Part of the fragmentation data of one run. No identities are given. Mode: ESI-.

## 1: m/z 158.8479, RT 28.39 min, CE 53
60.551:30 60.933:38 62.200:34 62.618:35 91.350:36 100.341:36 108.419:39 123.675:34 128.915:36 133.491:43 143.511:40 158.848:100

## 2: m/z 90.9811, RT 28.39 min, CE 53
53.906:77 54.712:100 55.145:76 58.552:83 60.697:88 62.821:84 71.387:89

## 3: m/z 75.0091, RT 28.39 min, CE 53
50.944:12 58.000:14 63.571:16 69.912:15 75.009:100

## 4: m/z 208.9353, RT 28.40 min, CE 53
60.233:47 71.406:46 77.134:62 81.125:51 91.991:100

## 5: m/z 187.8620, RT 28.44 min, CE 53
61.988:100 141.870:67 159.880:39 187.862:6

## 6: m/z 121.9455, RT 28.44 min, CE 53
51.940:2 53.811:2 61.988:100 91.990:3 113.298:3 119.718:2

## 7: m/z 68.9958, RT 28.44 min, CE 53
62.760:100

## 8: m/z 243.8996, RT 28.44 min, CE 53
61.031:4 61.988:100 91.988:10 91.994:9 122.026:5

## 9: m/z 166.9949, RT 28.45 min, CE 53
57.488:16 68.413:19 68.996:100 87.529:19 94.510:19 145.613:19 159.837:20

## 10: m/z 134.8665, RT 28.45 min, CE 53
58.927:10 58.968:9 65.015:42 66.010:18 74.949:10 76.944:13 88.900:10 91.990:16 92.026:89 134.867:100

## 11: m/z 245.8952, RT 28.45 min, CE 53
61.988:100 91.990:2

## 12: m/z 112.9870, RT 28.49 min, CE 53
68.996:100 112.987:4

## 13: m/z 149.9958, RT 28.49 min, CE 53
62.906:23 62.978:27 91.994:31 106.006:48 149.996:100

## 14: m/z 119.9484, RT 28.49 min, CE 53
61.988:100

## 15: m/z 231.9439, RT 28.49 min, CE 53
61.988:100 82.911:2 99.927:14 99.932:3 107.982:3

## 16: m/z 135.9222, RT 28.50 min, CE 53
56.659:8 59.101:10 61.988:100 65.744:10 71.291:12 99.492:13

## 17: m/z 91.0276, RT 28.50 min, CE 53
58.124:86 63.618:99 68.933:94 71.474:83 74.103:100 82.325:86

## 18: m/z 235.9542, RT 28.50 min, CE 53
61.988:100 88.890:8 91.990:11 119.986:8 228.205:9

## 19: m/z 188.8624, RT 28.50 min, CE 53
61.988:100 64.065:16 91.992:32 93.866:18 126.862:18

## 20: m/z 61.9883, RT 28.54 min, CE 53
61.988:100

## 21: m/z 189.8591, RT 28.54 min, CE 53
61.988:100 91.991:2 143.867:58 161.877:44 189.859:6

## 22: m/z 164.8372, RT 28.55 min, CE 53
57.386:8 61.567:8 61.988:15 62.528:9 64.853:8 84.967:11 108.445:10 118.644:11 164.837:100

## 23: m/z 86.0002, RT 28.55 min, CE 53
64.602:7 86.000:100

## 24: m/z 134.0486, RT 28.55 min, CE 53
64.975:18 92.026:36 107.038:54 116.067:19 134.049:100

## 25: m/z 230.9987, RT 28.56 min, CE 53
68.996:100 91.991:34 158.090:17 213.853:15

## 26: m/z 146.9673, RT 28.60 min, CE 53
61.988:100

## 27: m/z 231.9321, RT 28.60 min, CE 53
61.988:100 91.906:3 99.927:20 226.188:4

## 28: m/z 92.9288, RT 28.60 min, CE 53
59.063:22 65.015:48 92.929:100

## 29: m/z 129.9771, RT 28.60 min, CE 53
51.072:3 61.988:100 63.077:4 86.927:4

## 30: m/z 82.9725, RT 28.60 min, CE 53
52.677:79 53.155:71 62.474:91 67.908:93 74.053:100

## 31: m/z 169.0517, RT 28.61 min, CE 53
59.234:83 60.908:76 61.870:81 67.638:82 92.930:93 93.044:100

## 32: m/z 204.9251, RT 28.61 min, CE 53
61.988:100 108.013:4 128.909:5 183.135:5

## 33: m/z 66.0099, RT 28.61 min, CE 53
51.921:2 52.707:2 59.264:2 61.002:2 62.880:2 66.010:100

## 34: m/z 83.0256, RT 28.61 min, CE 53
50.510:13 54.499:17 54.739:16 55.526:14 57.123:16 59.992:16 65.260:17 68.313:16 69.530:15 69.723:15 83.026:100

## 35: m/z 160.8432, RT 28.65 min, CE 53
79.016:4 91.991:5 106.989:3 116.910:3 142.159:3 148.083:4 160.843:100

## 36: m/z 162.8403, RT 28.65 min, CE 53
61.988:80 80.010:3 91.991:7 114.013:3 141.816:3 152.184:3 162.841:100

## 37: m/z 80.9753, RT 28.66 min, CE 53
50.646:91 52.027:96 58.776:93 60.537:93 61.667:94 61.967:96 78.878:100

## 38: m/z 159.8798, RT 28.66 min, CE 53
53.996:25 56.941:25 61.088:27 61.988:100 92.903:30 117.101:28 141.870:60 159.881:48

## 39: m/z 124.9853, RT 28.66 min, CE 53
54.082:4 59.572:3 61.988:100 96.961:8

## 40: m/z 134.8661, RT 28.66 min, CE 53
54.911:10 65.015:53 66.010:12 92.026:100 134.867:90

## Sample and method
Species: Mus musculus
Acquired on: Thermo Q Exactive Orbitrap
Study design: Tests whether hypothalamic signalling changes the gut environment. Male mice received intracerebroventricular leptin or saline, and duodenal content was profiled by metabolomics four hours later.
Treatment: vehicle (saline)
Time: 4 h after injection
Material: duodenum intestinal content
This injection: sample source: Intestinal content; treatment group: Vehicle
Dataset: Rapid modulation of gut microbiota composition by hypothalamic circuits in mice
